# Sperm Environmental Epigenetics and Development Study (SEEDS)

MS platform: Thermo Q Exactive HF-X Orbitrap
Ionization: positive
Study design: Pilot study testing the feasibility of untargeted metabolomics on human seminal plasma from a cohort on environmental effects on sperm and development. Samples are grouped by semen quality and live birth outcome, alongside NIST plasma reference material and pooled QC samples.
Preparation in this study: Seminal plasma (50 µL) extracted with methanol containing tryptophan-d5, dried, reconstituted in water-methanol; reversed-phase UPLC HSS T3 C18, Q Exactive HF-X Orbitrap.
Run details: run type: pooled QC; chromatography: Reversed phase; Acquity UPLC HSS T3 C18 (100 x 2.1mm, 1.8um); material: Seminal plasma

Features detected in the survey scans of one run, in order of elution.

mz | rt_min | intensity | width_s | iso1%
616.1245 | 7.31 | 1.9e6 | 5 | -
657.3687 | 7.31 | 1.1e6 | 13 | -
877.7670 | 7.31 | 9.9e5 | 6 | 177
513.7724 | 7.31 | 9.1e5 | 8 | -
605.8109 | 7.33 | 2.3e7 | 8 | 86
239.0889 | 7.33 | 1.1e7 | 6 | -
808.4155 | 7.33 | 2.6e6 | 8 | -
217.1065 | 7.33 | 1.8e6 | 6 | -
877.9336 | 7.33 | 1.4e6 | 6 | -
704.0214 | 7.33 | 1.3e6 | 5 | -
609.8322 | 7.33 | 1.2e6 | 10 | -
132.9583 | 7.36 | 1.2e7 | 37 | -
134.9965 | 7.36 | 9.1e6 | 8 | -
408.2380 | 7.36 | 8.6e6 | 5 | -
508.3021 | 7.36 | 7.6e6 | 6 | -
481.3274 | 7.36 | 2.7e6 | 16 | -
226.1413 | 7.36 | 1.7e6 | 8 | -
194.1153 | 7.36 | 1.2e6 | 8 | -
139.0730 | 7.39 | 2.1e7 | 11 | -
392.1815 | 7.39 | 1.6e6 | 17 | 26
657.6202 | 7.39 | 8.8e5 | 10 | -
118.9791 | 7.41 | 1.2e7 | 149 | 3
738.5478 | 7.41 | 2.7e6 | 11 | -
743.3799 | 7.41 | 1.8e6 | 6 | -
738.7148 | 7.41 | 1.4e6 | 9 | -
173.0288 | 7.44 | 2.2e7 | 11 | -
163.9767 | 7.44 | 1.7e7 | 11 | -
800.4003 | 7.44 | 2.5e6 | 5 | 102
497.3222 | 7.44 | 2.5e6 | 11 | -
625.3248 | 7.44 | 1.7e6 | 11 | -
118.1227 | 7.47 | 1.8e7 | 21 | -
196.0029 | 7.47 | 1.3e7 | 21 | -
885.6553 | 7.47 | 5.6e6 | 11 | -
885.8557 | 7.47 | 4.6e6 | 9 | -
738.3807 | 7.47 | 3.4e6 | 9 | -
624.7215 | 7.47 | 3.4e6 | 6 | -
624.9225 | 7.47 | 3.3e6 | 13 | -
625.1238 | 7.47 | 3.3e6 | 11 | -
886.0561 | 7.47 | 3.0e6 | 11 | -
780.6503 | 7.47 | 2.9e6 | 6 | 73
624.5211 | 7.47 | 2.7e6 | 6 | 41
211.1441 | 7.47 | 1.9e6 | 6 | -
780.3994 | 7.47 | 1.8e6 | 6 | 128
565.3236 | 7.47 | 1.5e6 | 10 | -
886.4565 | 7.47 | 1.0e6 | 8 | -
633.1843 | 7.47 | 9.2e5 | 11 | -
520.7691 | 7.47 | 8.6e5 | 8 | 79
546.2599 | 7.49 | 1.3e7 | 5 | 57
166.9849 | 7.49 | 1.1e7 | 46 | -
271.1151 | 7.49 | 5.8e6 | 6 | -
410.2535 | 7.52 | 1.7e7 | 6 | -
159.0652 | 7.52 | 3.1e6 | 5 | -
480.2590 | 7.54 | 9.4e6 | 8 | -
620.3039 | 7.54 | 3.4e6 | 8 | -
330.2271 | 7.54 | 2.5e6 | 6 | -
903.2616 | 7.54 | 2.4e6 | 8 | -
775.3792 | 7.54 | 1.7e6 | 8 | -
903.4621 | 7.54 | 1.4e6 | 10 | -
781.4044 | 7.54 | 1.1e6 | 14 | -
743.6264 | 7.54 | 8.4e5 | 10 | -
833.5802 | 7.57 | 3.3e6 | 5 | 142
752.7184 | 7.57 | 3.0e6 | 8 | -
903.0610 | 7.57 | 2.6e6 | 6 | -
617.3141 | 7.57 | 2.3e6 | 6 | -
902.8607 | 7.57 | 2.2e6 | 8 | -
752.5507 | 7.57 | 2.0e6 | 8 | 105
225.1096 | 7.57 | 1.4e6 | 8 | -
753.0524 | 7.57 | 1.2e6 | 8 | -
752.3840 | 7.57 | 1.1e6 | 6 | -
310.1885 | 7.60 | 1.3e6 | 10 | -
741.1800 | 7.62 | 2.5e7 | 6 | -
740.9796 | 7.62 | 2.3e7 | 6 | -
741.3805 | 7.62 | 1.7e7 | 6 | -
740.7790 | 7.62 | 1.1e7 | 5 | -
741.5811 | 7.62 | 1.1e7 | 6 | -
606.3077 | 7.62 | 6.2e6 | 6 | -
926.2239 | 7.62 | 5.8e6 | 5 | -
394.2587 | 7.62 | 5.7e6 | 6 | 21
606.0570 | 7.62 | 4.3e6 | 6 | 83
521.2571 | 7.62 | 4.3e6 | 5 | -
624.7217 | 7.62 | 2.3e6 | 6 | -
606.8087 | 7.62 | 1.7e6 | 8 | -
595.1015 | 7.62 | 1.1e6 | 8 | -
749.9852 | 7.65 | 8.1e6 | 6 | -
750.1857 | 7.65 | 6.2e6 | 6 | -
197.1285 | 7.68 | 2.4e6 | 9 | -
311.1963 | 7.68 | 2.2e6 | 5 | -
396.2743 | 7.70 | 5.1e6 | 13 | 22
899.6600 | 7.70 | 4.8e6 | 6 | -
899.4599 | 7.70 | 4.5e6 | 6 | -
899.2589 | 7.70 | 4.1e6 | 6 | -
749.7171 | 7.70 | 3.5e6 | 9 | -
899.8613 | 7.70 | 2.9e6 | 6 | -
749.5508 | 7.70 | 2.4e6 | 6 | 122
750.0516 | 7.70 | 1.8e6 | 6 | 183
171.1015 | 7.70 | 1.3e6 | 11 | -
553.9438 | 7.70 | 1.2e6 | 16 | 99
900.0615 | 7.70 | 1.2e6 | 8 | -
143.1068 | 7.70 | 1.0e6 | 13 | -
749.3844 | 7.70 | 8.6e5 | 6 | -
612.9116 | 7.73 | 1.9e7 | 8 | -
612.7111 | 7.73 | 1.9e7 | 16 | -
612.5105 | 7.73 | 1.2e7 | 14 | -
613.1121 | 7.73 | 1.1e7 | 5 | -
613.3128 | 7.73 | 5.4e6 | 13 | -
777.3967 | 7.73 | 2.4e6 | 9 | -
766.8904 | 7.73 | 8.6e5 | 16 | -
158.1176 | 7.73 | 8.5e5 | 8 | -
777.1465 | 7.76 | 4.2e6 | 8 | -
648.3134 | 7.76 | 1.8e6 | 8 | -
777.6467 | 7.76 | 1.2e6 | 9 | -
223.0940 | 7.76 | 8.8e5 | 11 | -
665.5500 | 7.78 | 1.8e7 | 5 | -
665.9514 | 7.78 | 1.0e7 | 5 | -
831.9372 | 7.78 | 7.6e6 | 6 | -
499.3378 | 7.78 | 1.9e6 | 9 | -
274.2010 | 7.81 | 4.7e6 | 6 | -
139.0730 | 7.83 | 2.4e7 | 10 | -
118.1226 | 7.83 | 1.8e7 | 25 | -
196.0029 | 7.83 | 1.4e7 | 25 | -
166.9849 | 7.83 | 1.2e7 | 16 | -
134.9965 | 7.83 | 8.5e6 | 8 | -
213.1097 | 7.83 | 1.9e6 | 8 | -
181.0836 | 7.83 | 1.8e6 | 11 | -
765.6373 | 7.86 | 2.1e7 | 8 | 53
765.3867 | 7.86 | 1.3e7 | 8 | 146
420.2743 | 7.86 | 1.4e6 | 8 | -
908.4653 | 7.86 | 1.0e6 | 10 | -
908.2644 | 7.89 | 1.0e6 | 11 | -
908.0638 | 7.89 | 8.4e5 | 8 | -
362.1684 | 7.92 | 6.3e6 | 8 | 16
340.1865 | 7.92 | 5.9e6 | 8 | -
116.0707 | 7.92 | 3.3e6 | 8 | -
699.8921 | 7.92 | 1.4e6 | 14 | -
611.6480 | 7.92 | 1.1e6 | 10 | 90
700.1439 | 7.94 | 1.4e6 | 14 | -
634.5787 | 7.97 | 8.9e6 | 10 | -
634.8293 | 7.97 | 6.3e6 | 8 | -
438.2486 | 7.97 | 2.7e6 | 5 | -
386.6952 | 7.97 | 2.0e6 | 5 | -
845.4354 | 7.97 | 1.9e6 | 8 | -
225.0432 | 7.97 | 1.2e6 | 5 | -
241.1045 | 8.00 | 1.0e6 | 8 | -
328.1885 | 8.00 | 9.5e5 | 8 | -
163.9766 | 8.02 | 1.9e7 | 29 | -
166.9849 | 8.02 | 1.3e7 | 10 | -
332.2429 | 8.02 | 2.3e6 | 10 | -
169.0835 | 8.02 | 1.6e6 | 6 | -
143.1067 | 8.02 | 1.3e6 | 10 | -
109.1013 | 8.02 | 1.2e6 | 8 | -
231.1541 | 8.02 | 1.0e6 | 8 | -
771.6462 | 8.05 | 1.9e7 | 6 | 59
617.5183 | 8.05 | 1.8e7 | 6 | 4
617.7187 | 8.05 | 1.6e7 | 6 | -
132.9583 | 8.05 | 1.2e7 | 24 | -
771.3956 | 8.05 | 1.1e7 | 6 | 152
617.3178 | 8.05 | 1.1e7 | 6 | 19
617.9193 | 8.05 | 9.2e6 | 6 | -
618.1198 | 8.05 | 4.8e6 | 6 | -
183.0992 | 8.05 | 2.6e6 | 6 | -
700.3950 | 8.05 | 1.7e6 | 6 | -
625.1077 | 8.05 | 9.7e5 | 6 | -
125.0962 | 8.05 | 9.6e5 | 8 | -
777.1416 | 8.05 | 8.6e5 | 6 | -
777.3926 | 8.05 | 8.4e5 | 10 | -
780.8826 | 8.05 | 8.3e5 | 8 | 89
628.3021 | 8.05 | 8.3e5 | 5 | -
245.1571 | 8.08 | 1.9e6 | 8 | 23
625.3080 | 8.08 | 8.2e5 | 11 | -
363.1774 | 8.10 | 7.2e6 | 5 | -
323.1850 | 8.10 | 3.1e6 | 5 | -
305.1744 | 8.10 | 2.5e6 | 5 | -
410.2535 | 8.10 | 1.7e6 | 8 | -
796.4176 | 8.10 | 1.4e6 | 13 | 96
955.5010 | 8.10 | 1.2e6 | 11 | -
796.2504 | 8.10 | 9.1e5 | 14 | 153
407.2038 | 8.13 | 1.8e7 | 6 | -
699.8913 | 8.13 | 1.4e6 | 13 | -
955.7011 | 8.13 | 1.1e6 | 13 | -
956.1027 | 8.13 | 9.3e5 | 16 | -
634.5805 | 8.16 | 1.7e7 | 6 | 3
634.3306 | 8.16 | 1.7e7 | 6 | 58
207.0991 | 8.16 | 8.1e6 | 6 | 10
525.2883 | 8.16 | 7.0e6 | 5 | -
635.0803 | 8.16 | 4.6e6 | 8 | -
845.4387 | 8.16 | 4.3e6 | 5 | 84
163.0753 | 8.16 | 3.3e6 | 6 | -
638.0834 | 8.16 | 3.0e6 | 6 | -
167.1067 | 8.16 | 2.3e6 | 6 | -
638.3339 | 8.16 | 1.9e6 | 5 | -
440.2641 | 8.16 | 1.7e6 | 5 | -
185.1171 | 8.16 | 1.5e6 | 8 | -
638.5840 | 8.16 | 9.4e5 | 8 | -
955.9020 | 8.16 | 8.6e5 | 21 | -
121.1013 | 8.16 | 8.1e5 | 10 | -
163.9766 | 8.18 | 1.9e7 | 11 | -
196.0029 | 8.18 | 1.6e7 | 16 | -
796.7523 | 8.18 | 1.8e6 | 14 | -
480.2593 | 8.18 | 1.6e6 | 5 | -
173.0288 | 8.21 | 2.3e7 | 16 | 5
